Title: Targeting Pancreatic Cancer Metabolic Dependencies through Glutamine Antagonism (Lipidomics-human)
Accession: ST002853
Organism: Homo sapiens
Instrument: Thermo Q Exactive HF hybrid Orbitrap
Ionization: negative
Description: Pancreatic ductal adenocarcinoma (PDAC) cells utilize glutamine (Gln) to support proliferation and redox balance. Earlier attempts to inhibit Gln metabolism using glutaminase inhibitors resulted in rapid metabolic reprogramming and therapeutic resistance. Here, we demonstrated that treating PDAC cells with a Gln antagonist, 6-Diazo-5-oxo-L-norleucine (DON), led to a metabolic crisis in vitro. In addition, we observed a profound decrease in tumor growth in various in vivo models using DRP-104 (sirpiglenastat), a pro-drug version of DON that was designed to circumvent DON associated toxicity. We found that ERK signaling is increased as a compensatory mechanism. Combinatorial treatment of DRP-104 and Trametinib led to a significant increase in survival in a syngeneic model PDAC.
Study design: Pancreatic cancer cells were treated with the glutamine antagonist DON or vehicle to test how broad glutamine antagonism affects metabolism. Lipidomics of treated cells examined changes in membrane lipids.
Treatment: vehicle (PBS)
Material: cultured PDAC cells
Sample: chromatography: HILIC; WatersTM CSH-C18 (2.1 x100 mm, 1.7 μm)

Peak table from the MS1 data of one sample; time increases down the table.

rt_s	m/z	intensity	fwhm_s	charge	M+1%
153	806.551	5.2e4	22	-	-
153	750.542	5.0e4	16	-	-
153	362.343	5.0e4	22	-	-
153	253.089	4.9e4	13	-	-
153	698.511	4.6e4	17	-	-
153	121.422	4.1e4	22	-	-
153	155.987	4.1e4	9	-	-
153	121.598	4.1e4	20	-	-
153	327.231	4.0e4	20	-	-
153	160.050	3.7e4	20	-	-
153	438.300	3.6e4	13	-	-
153	165.077	3.4e4	21	-	-
153	451.390	3.2e4	19	-	-
155	106.020	1.2e5	21	-	-
155	700.526	9.5e4	37	-	-
155	183.007	9.5e4	19	-	-
155	738.489	8.9e4	18	-	-
155	77.788	8.6e4	13	-	-
155	77.800	8.1e4	22	-	-
155	93.490	7.8e4	13	-	-
155	82.028	7.5e4	25	-	-
155	305.248	7.2e4	24	-	-
155	77.790	6.1e4	13	-	-
155	77.811	5.7e4	20	-	-
155	423.358	5.3e4	16	-	-
155	121.576	5.2e4	20	-	-
155	220.187	5.0e4	11	-	-
155	252.099	4.6e4	27	-	-
155	844.567	4.5e4	24	-	-
155	216.017	4.5e4	19	-	-
155	396.298	4.3e4	19	-	-
155	315.232	4.3e4	16	-	-
155	125.243	3.9e4	15	-	-
155	750.525	3.8e4	22	-	-
155	250.144	3.8e4	29	-	-
155	77.760	3.7e4	18	-	-
155	307.264	3.3e4	22	-	-
155	253.143	3.3e4	15	-	-
157	114.935	1.1e5	14	-	-
157	300.151	1.1e5	15	-	-
157	306.178	1.0e5	13	-	-
157	401.326	1.0e5	17	-	-
157	77.732	9.8e4	20	-	-
157	77.758	9.7e4	13	-	-
157	275.201	9.6e4	13	-	-
157	807.500	9.0e4	28	-	-
157	722.510	9.0e4	27	-	-
157	284.140	8.7e4	15	-	-
157	269.211	8.4e4	14	-	-
157	233.154	8.2e4	25	-	-
157	758.495	7.2e4	30	-	-
157	77.768	7.2e4	15	-	-
157	744.550	7.2e4	30	-	-
157	789.544	7.1e4	31	-	-
157	77.746	6.7e4	22	-	-
157	645.447	6.7e4	30	-	-
157	270.251	6.3e4	19	-	-
157	393.279	6.2e4	18	-	-
157	341.177	4.8e4	22	-	-
157	324.290	4.7e4	16	-	-
157	699.558	4.7e4	15	-	-
157	296.259	4.5e4	19	-	-
157	119.049	4.1e4	27	-	-
157	449.149	4.0e4	18	-	-
157	740.519	3.9e4	24	-	-
157	805.484	3.7e4	22	-	-
157	253.289	3.1e4	12	-	-
158	123.055	1.2e5	17	-	-
158	299.258	1.1e5	15	-	-
158	688.490	1.1e5	27	-	-
158	189.077	1.1e5	13	-	-
158	216.088	1.0e5	11	-	-
158	281.334	9.6e4	22	-	-
158	267.232	9.5e4	15	-	-
158	90.008	9.2e4	14	-	-
158	173.082	9.0e4	17	-	-
158	107.055	8.8e4	19	-	-
158	190.072	8.8e4	13	-	-
158	239.237	8.6e4	20	-	-
158	134.035	8.5e4	25	-	-
158	198.078	8.2e4	15	-	-
158	177.077	8.2e4	33	-	-
158	175.061	8.1e4	7	-	-
158	158.046	8.0e4	17	-	-
158	122.035	7.9e4	30	-	-
158	96.055	7.4e4	12	-	-
158	794.542	7.1e4	16	-	-
158	146.071	6.8e4	19	-	-
158	161.082	6.8e4	7	-	-
158	243.099	6.6e4	7	-	-
158	107.024	6.1e4	20	-	-
158	230.104	6.0e4	9	-	-
158	149.045	6.0e4	29	-	-
158	116.024	5.8e4	32	-	-
158	239.139	5.7e4	32	-	-
158	281.165	5.6e4	12	-	-
158	210.077	5.5e4	32	-	-
158	302.256	5.4e4	22	-	-
158	312.074	4.9e4	11	-	-
158	77.721	4.9e4	24	-	-
158	227.262	3.7e4	15	-	-
158	391.262	3.2e4	20	-	-
160	239.059	1.1e5	24	-	-
160	385.177	1.1e5	16	-	-
160	225.185	1.0e5	18	-	-
160	312.290	1.0e5	17	-	-
160	548.216	8.8e4	25	-	-
160	283.170	8.7e4	19	-	-
160	672.495	8.2e4	27	1	32
160	253.159	8.0e4	15	-	-
160	110.035	8.0e4	49	-	-
160	298.367	7.9e4	15	-	-
160	373.295	7.6e4	20	-	-
160	701.530	6.9e4	30	-	-
160	310.157	4.9e4	15	-	-
160	127.038	4.7e4	12	-	-
160	360.326	4.7e4	19	-	-
160	241.071	4.6e4	11	-	-
160	317.247	4.6e4	22	-	-
160	93.487	3.7e4	9	-	-
162	77.744	1.1e5	11	-	-
162	271.227	9.6e4	17	-	-
162	121.486	9.6e4	18	-	-
162	77.789	9.4e4	9	-	-
162	301.216	7.9e4	17	-	-
162	309.170	6.0e4	15	-	-
162	341.305	4.6e4	25	-	-
162	702.542	4.5e4	10	-	-
162	263.074	3.5e4	7	-	-
162	84.008	3.2e4	12	-	-
164	205.159	1.1e5	23	-	-
164	85.028	9.2e4	10	-	-
164	185.153	7.7e4	10	-	-
164	298.180	7.6e4	19	-	-
164	233.190	6.7e4	27	-	-
164	355.167	6.7e4	14	-	-
164	315.253	5.6e4	14	-	-
164	135.044	5.6e4	19	-	-
164	319.154	4.6e4	14	-	-
164	314.121	2.8e4	19	-	-
166	286.090	1.0e5	13	-	-
166	169.122	8.1e4	8	-	-
166	435.250	5.1e4	18	-	-
167	121.490	1.2e5	15	-	-
167	522.282	1.1e5	18	1	33
167	599.319	1.0e5	15	1	27
167	763.558	9.0e4	33	-	-
167	524.298	5.9e4	23	1	41
167	121.468	5.9e4	8	-	-
167	215.969	5.2e4	19	-	-
167	411.158	4.2e4	18	-	-
167	125.899	3.9e4	15	-	-
167	496.266	3.6e4	15	-	-
167	309.206	3.6e4	13	-	-
167	315.196	3.1e4	14	-	-
167	506.206	2.9e4	12	-	-
169	582.339	8.5e4	23	1	35
169	462.297	5.6e4	22	-	-
169	494.250	3.8e4	21	-	-
169	95.024	3.3e4	30	-	-
169	333.197	3.3e4	8	-	-
169	196.024	2.2e4	10	-	-
171	150.099	7.6e4	14	-	-
171	105.045	6.7e4	22	-	-
171	257.967	3.5e4	19	-	-
171	173.117	2.8e4	13	-	-
171	237.088	2.7e4	14	-	-
171	121.039	2.7e4	13	-	-
171	212.093	2.6e4	13	-	-
171	135.066	2.3e4	16	-	-
171	203.093	2.3e4	39	-	-
171	126.029	2.2e4	16	-	-
171	568.361	2.0e4	16	-	-
171	121.522	1.8e4	18	-	-
172	228.074	4.0e4	14	-	-
172	500.277	3.0e4	22	-	-
172	571.287	2.9e4	8	-	-
172	87.044	2.3e4	16	-	-
174	163.112	1.1e5	8	-	-
174	227.121	5.5e4	16	-	-
174	163.037	5.4e4	12	-	-
174	464.313	5.2e4	26	-	-
174	162.067	3.6e4	19	-	-
174	149.063	3.5e4	8	-	-
174	569.271	3.5e4	16	-	-
174	148.019	3.3e4	12	-	-
174	187.061	3.0e4	14	-	-
174	329.189	2.9e4	13	-	-
174	131.049	2.5e4	16	-	-
174	288.054	2.1e4	11	-	-
174	160.050	2.0e4	15	-	-
176	94.996	4.2e4	33	-	-
176	112.985	2.7e4	22	-	-
176	166.040	2.4e4	10	-	-
176	185.111	2.3e4	10	-	-
176	319.227	2.2e4	17	-	-
177	106.060	9.4e4	4	-	-
177	480.308	7.5e4	26	1	25
177	157.051	7.5e4	14	-	-
177	107.055	4.1e4	9	-	-
